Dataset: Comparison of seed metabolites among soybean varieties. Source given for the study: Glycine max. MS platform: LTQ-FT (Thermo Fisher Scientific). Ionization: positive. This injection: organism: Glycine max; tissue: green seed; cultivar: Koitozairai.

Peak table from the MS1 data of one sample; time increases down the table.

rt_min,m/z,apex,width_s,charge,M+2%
17.90,378.042,1.1e3,12,-,-
17.90,379.032,9.5e2,41,-,-
17.94,406.191,6.5e3,11,-,-
17.94,406.219,5.7e3,14,1,24
17.94,521.130,5.3e3,14,-,-
17.94,227.130,4.0e3,14,-,-
17.94,997.456,3.7e3,9,-,-
17.94,203.100,3.2e3,7,-,-
17.94,389.170,2.8e3,14,-,-
17.94,1004.503,2.5e3,12,2,-
17.94,777.272,2.4e3,9,-,-
17.94,795.365,2.4e3,9,-,-
17.94,227.121,2.3e3,9,-,-
17.94,411.163,1.8e3,9,-,-
17.94,381.036,1.8e3,20,-,-
17.94,198.185,1.3e3,19,-,-
17.94,521.148,9.7e2,9,-,-
17.94,406.177,9.7e2,12,-,-
17.94,380.023,7.8e2,42,-,-
17.97,227.124,4.6e3,9,-,-
17.97,203.101,3.4e3,14,-,-
17.97,389.174,2.6e3,14,-,-
17.97,389.188,2.6e3,14,-,-
17.97,389.193,2.5e3,14,-,-
17.97,389.166,2.3e3,9,-,-
17.97,389.160,2.2e3,16,-,-
17.97,434.238,2.2e3,11,-,-
17.97,1146.755,2.2e3,59,-,-
17.97,427.136,1.2e3,12,-,-
17.97,1118.597,9.9e2,39,-,-
17.97,203.096,9.5e2,9,-,-
18.01,729.312,4.5e3,11,-,-
18.05,1494.504,3.3e3,17,-,-
18.09,513.197,6.1e3,11,-,-
18.19,334.140,5.1e3,9,-,-
18.19,391.196,4.7e3,12,-,-
18.19,408.229,1.4e3,12,-,-
18.19,229.143,1.3e3,12,-,-
18.24,798.335,7.3e2,18,-,-
18.29,380.032,2.4e3,12,-,-
18.34,571.130,4.2e3,17,1,-
18.34,588.156,1.5e3,12,-,-
18.34,307.092,9.8e2,21,-,-
18.34,580.254,7.3e2,20,-,-
18.43,451.110,5.5e3,14,1,-
18.43,387.202,5.4e3,17,1,-
18.43,589.226,3.7e3,11,-,-
18.43,379.039,1.3e3,17,-,-
18.48,289.071,4.5e3,19,-,-
18.48,451.132,2.7e3,19,-,-
18.48,289.074,1.4e3,16,-,-
18.52,280.081,2.6e3,14,-,-
18.61,387.166,4.9e3,14,-,-
18.61,405.182,2.1e3,14,-,-
18.61,294.264,9.6e2,55,-,-
18.66,510.179,2.1e3,8,-,-
18.66,541.119,1.6e3,17,-,-
18.70,540.612,2.6e3,38,3,-
18.70,304.638,9.9e2,57,-,-
18.75,625.276,6.0e3,173,-,-
18.75,492.208,4.2e3,11,-,-
18.75,391.284,3.5e3,163,-,-
18.75,304.641,1.3e3,65,-,-
18.75,304.634,1.1e3,30,-,-
18.80,811.920,2.4e3,58,-,-
18.80,810.440,2.1e3,54,2,-
18.80,198.185,1.3e3,87,-,-
18.80,1139.613,1.1e3,48,1,-
18.84,810.874,2.0e3,51,-,-
18.84,1141.659,2.0e3,61,-,-
18.84,1123.706,1.5e3,22,-,-
18.84,610.260,1.2e3,64,-,-
18.89,511.109,3.1e3,17,-,-
18.89,528.135,1.8e3,14,-,-
18.89,249.206,1.4e3,16,-,-
18.89,810.394,1.4e3,22,-,-
18.89,551.853,1.3e3,41,-,-
18.89,1494.500,1.0e3,19,-,-
18.89,405.197,1.0e3,22,-,-
18.89,1102.580,8.4e2,49,-,-
18.89,188.018,8.4e2,25,-,-
18.89,810.482,7.9e2,38,-,-
18.93,224.186,1.1e3,87,-,-
18.93,625.249,9.6e2,44,-,-
18.98,1119.777,1.6e3,104,-,-
18.98,609.267,1.5e3,77,-,-
18.98,378.047,9.5e2,33,-,-
18.98,376.014,7.2e2,27,-,-
19.03,456.213,4.4e3,11,-,-
19.03,469.354,2.1e3,76,-,-
19.03,810.371,2.1e3,59,-,-
19.03,1119.693,2.0e3,117,-,-
19.03,378.016,1.8e3,14,-,-
19.03,198.186,1.2e3,22,-,-
19.03,391.289,1.1e3,22,-,-
19.03,810.852,1.1e3,65,-,-
19.07,810.327,1.3e3,41,-,-
19.07,1139.742,1.2e3,45,-,-
19.07,377.044,1.2e3,35,-,-
19.07,324.207,8.9e2,102,-,-
19.11,422.202,2.5e3,11,-,-
19.11,1101.746,2.2e3,241,-,-
19.11,235.177,1.8e3,57,-,-
19.11,376.048,1.6e3,74,-,-
19.11,238.071,1.6e3,11,-,-
19.11,607.265,1.3e3,62,-,-
19.16,405.176,3.6e3,19,-,-
19.16,1361.695,2.9e3,19,2,-
19.16,249.206,1.7e3,37,-,-
19.16,810.894,1.5e3,48,-,-
19.16,1124.709,1.1e3,24,-,-
19.16,625.264,9.1e2,32,-,-
19.16,1119.858,8.5e2,27,-,-
19.16,610.234,7.4e2,46,-,-
19.21,508.233,2.2e3,11,-,-
19.21,1361.529,1.5e3,19,3,-
19.25,1392.881,1.8e3,13,-,-
19.25,1139.703,1.2e3,56,1,-
19.29,1139.654,5.9e3,106,-,-
19.29,376.044,2.0e3,181,-,-
19.29,1102.787,1.6e3,43,-,-
19.29,1102.540,9.2e2,54,-,-
19.29,608.267,8.6e2,24,-,-
19.29,1118.863,8.4e2,26,-,-
19.34,1146.756,1.8e3,59,-,-
19.34,811.374,1.1e3,65,-,-
19.34,1125.681,1.1e3,48,-,-
19.38,1118.640,1.5e3,155,1,-
19.38,1118.552,9.3e2,53,-,-
19.42,1101.784,1.9e3,244,-,-
19.42,810.392,1.2e3,88,2,-
19.46,379.038,3.0e3,47,-,-
19.46,405.176,3.0e3,10,-,-
19.46,236.185,1.4e3,24,-,-
19.46,378.050,8.8e2,44,-,-
19.51,378.016,1.9e3,28,-,-
19.51,1101.825,1.0e3,105,-,-
19.54,417.132,5.0e3,14,1,-
19.54,417.136,4.2e3,11,-,-
19.54,418.128,3.8e3,9,-,-
19.54,208.557,3.7e3,11,-,-
19.54,417.091,2.6e3,14,-,-
19.54,417.082,1.8e3,9,-,-
19.54,1494.508,1.5e3,52,-,-
19.54,1123.734,8.3e2,23,-,-
19.58,208.556,6.4e3,14,-,-
19.58,611.136,4.0e3,11,-,-
19.58,493.191,3.3e3,12,-,-
19.58,1025.392,3.2e3,14,1,-
19.58,611.111,3.1e3,9,-,-
19.58,208.559,2.7e3,9,-,-
19.58,208.554,1.7e3,9,-,-
19.58,188.017,1.0e3,73,-,-
19.62,523.144,5.1e3,9,-,-
19.62,611.176,2.3e3,11,-,-
19.62,1101.536,1.5e3,65,-,-
19.62,1118.598,8.6e2,109,-,-
19.65,473.202,2.8e3,12,-,-
19.65,235.173,1.7e3,19,-,-
19.65,380.038,1.5e3,75,-,-
19.74,378.016,1.8e3,19,-,-
19.74,1103.626,1.0e3,21,-,-
19.78,447.145,4.0e3,9,1,-
19.78,597.121,3.9e3,14,1,-
19.78,223.561,2.7e3,7,-,-
19.78,447.150,2.2e3,9,-,-
19.78,597.172,2.2e3,16,1,-
19.78,376.019,2.1e3,90,-,-
19.78,376.053,9.9e2,34,-,-
19.81,1043.267,4.2e3,9,-,-
19.81,448.118,2.5e3,9,-,-
19.81,597.110,2.3e3,12,-,-
19.81,1055.404,2.3e3,9,-,-
19.81,597.161,2.2e3,17,-,-
19.81,614.197,1.6e3,14,-,-
19.81,614.160,1.1e3,10,-,-
19.85,1102.538,8.6e2,23,-,-
19.89,609.242,9.7e2,104,-,-
19.89,188.018,7.7e2,28,-,-
19.94,441.233,2.9e3,11,-,-
19.94,584.173,1.7e3,15,-,-
19.94,1146.758,1.5e3,65,-,-
19.94,1132.741,1.3e3,16,-,-
19.94,610.211,1.3e3,29,-,-
19.98,610.284,6.3e3,155,-,-
19.98,567.147,2.9e3,13,1,-
19.98,379.038,2.8e3,24,-,-
19.98,567.114,2.5e3,13,-,-
19.98,377.041,2.2e3,80,-,-
19.98,810.460,1.3e3,97,-,-
19.98,584.138,1.3e3,16,-,-
20.03,704.276,5.5e3,11,-,-
20.03,551.352,2.1e3,155,-,-
20.03,540.612,1.7e3,80,-,-
20.03,609.267,1.7e3,73,-,-
20.03,249.206,1.5e3,55,-,-
20.03,568.127,1.1e3,16,-,-
20.03,810.850,9.9e2,36,-,-
20.03,811.377,8.3e2,38,-,-
20.07,478.222,4.1e3,11,-,-
